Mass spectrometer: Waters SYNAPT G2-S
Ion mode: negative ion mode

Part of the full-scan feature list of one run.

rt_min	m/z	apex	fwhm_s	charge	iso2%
1.44	589.316	3.3e3	14	1	-
1.44	430.223	2.9e3	16	1	-
1.44	446.195	2.7e3	15	-	-
1.44	361.106	2.5e3	21	1	-
1.44	498.210	1.3e3	20	1	-
1.44	413.121	1.3e3	22	-	-
1.44	640.200	1.3e3	21	-	-
1.44	742.391	1.1e3	8	1	-
1.44	583.298	1.1e3	13	1	-
1.44	437.243	9.3e2	20	-	-
1.44	651.286	8.9e2	15	-	-
1.44	634.183	8.2e2	16	1	-
1.44	190.043	7.9e2	24	-	-
1.44	658.306	7.9e2	6	1	-
1.44	719.273	7.8e2	15	-	-
1.44	425.102	7.2e2	8	-	-
1.44	582.170	6.4e2	13	-	-
1.44	316.107	5.8e2	19	-	-
1.44	352.153	5.5e2	20	-	-
1.44	811.381	5.4e2	7	-	-
1.44	299.136	4.7e2	10	-	-
1.44	861.260	4.1e2	17	-	-
1.44	957.433	3.9e2	7	-	-
1.44	335.103	3.8e2	13	-	-
1.45	487.125	2.1e3	20	-	-
1.45	555.113	9.2e2	21	-	-
1.45	708.186	8.6e2	18	-	-
1.45	409.109	5.7e2	21	-	-
1.45	281.002	5.3e2	24	-	-
1.45	878.369	5.1e2	6	-	-
1.45	963.453	3.8e2	4	-	-
1.45	186.022	3.5e2	32	-	-
1.47	325.107	1.5e3	7	1	-
1.47	325.999	7.5e2	24	-	-
1.47	776.174	4.6e2	15	-	-
1.47	691.087	3.8e2	16	-	-
1.47	232.028	3.6e2	19	-	-
1.50	266.062	1.4e3	21	-	-
1.50	327.152	5.3e2	23	-	-
1.50	702.172	5.2e2	14	1	-
1.50	244.885	3.3e2	17	-	-
1.52	624.111	6.6e2	10	-	-
1.52	327.155	5.9e2	7	-	-
1.52	482.116	4.4e2	11	-	-
1.52	489.140	3.9e2	7	-	-
1.53	709.199	9.5e2	9	-	-
1.53	549.095	8.8e2	16	1	-
1.53	295.127	8.7e2	8	-	-
1.53	142.051	7.0e2	5	-	-
1.53	340.009	5.7e2	15	-	-
1.53	720.282	4.1e2	8	-	-
1.53	539.018	4.0e2	11	-	-
1.53	777.186	3.9e2	8	-	-
1.53	335.106	3.5e2	12	-	-
1.55	725.289	1.5e3	6	-	-
1.55	325.032	1.0e3	9	-	-
1.55	566.197	9.1e2	21	1	-
1.55	346.137	7.2e2	20	-	-
1.55	431.225	6.0e2	4	-	-
1.55	736.375	5.7e2	19	-	-
1.55	261.048	4.9e2	20	-	-
1.55	452.088	4.0e2	11	-	-
1.55	947.354	3.8e2	9	-	-
1.55	862.268	3.3e2	6	-	-
1.55	356.126	3.3e2	12	-	-
1.57	657.302	3.3e3	5	-	-
1.57	351.151	3.1e3	22	-	-
1.57	573.222	2.6e3	6	1	-
1.57	488.134	2.2e3	6	-	-
1.57	726.297	1.3e3	5	-	-
1.57	505.230	1.2e3	20	-	-
1.57	556.122	1.2e3	9	-	-
1.57	810.376	9.6e2	5	-	-
1.57	590.320	9.0e2	4	-	-
1.57	794.287	8.3e2	5	-	-
1.57	804.362	6.8e2	12	1	-
1.57	787.258	5.0e2	5	1	-
1.57	327.026	4.0e2	9	-	-
1.57	379.086	3.9e2	6	-	-
1.57	257.112	3.8e2	17	-	-
1.57	625.117	3.6e2	6	-	-
1.57	803.231	3.6e2	14	-	-
1.57	635.193	3.4e2	5	-	-
1.59	641.208	1.3e3	13	1	-
1.59	557.133	1.2e3	6	-	-
1.59	298.127	6.3e2	17	-	-
1.59	617.082	4.4e2	21	1	-
1.60	334.049	2.6e3	20	-	-
1.60	224.057	1.1e3	7	-	-
1.60	328.032	1.1e3	25	-	-
1.60	470.023	7.8e2	7	-	-
1.60	403.045	7.7e2	6	-	-
1.60	692.093	4.4e2	4	-	-
1.60	250.016	4.0e2	24	-	-
1.60	471.033	3.9e2	8	-	-
1.60	244.068	3.5e2	21	-	-
1.62	402.036	1.4e3	14	-	-
1.62	282.084	8.6e2	6	-	-
1.62	396.019	6.0e2	6	-	-
1.62	464.008	5.4e2	9	-	-
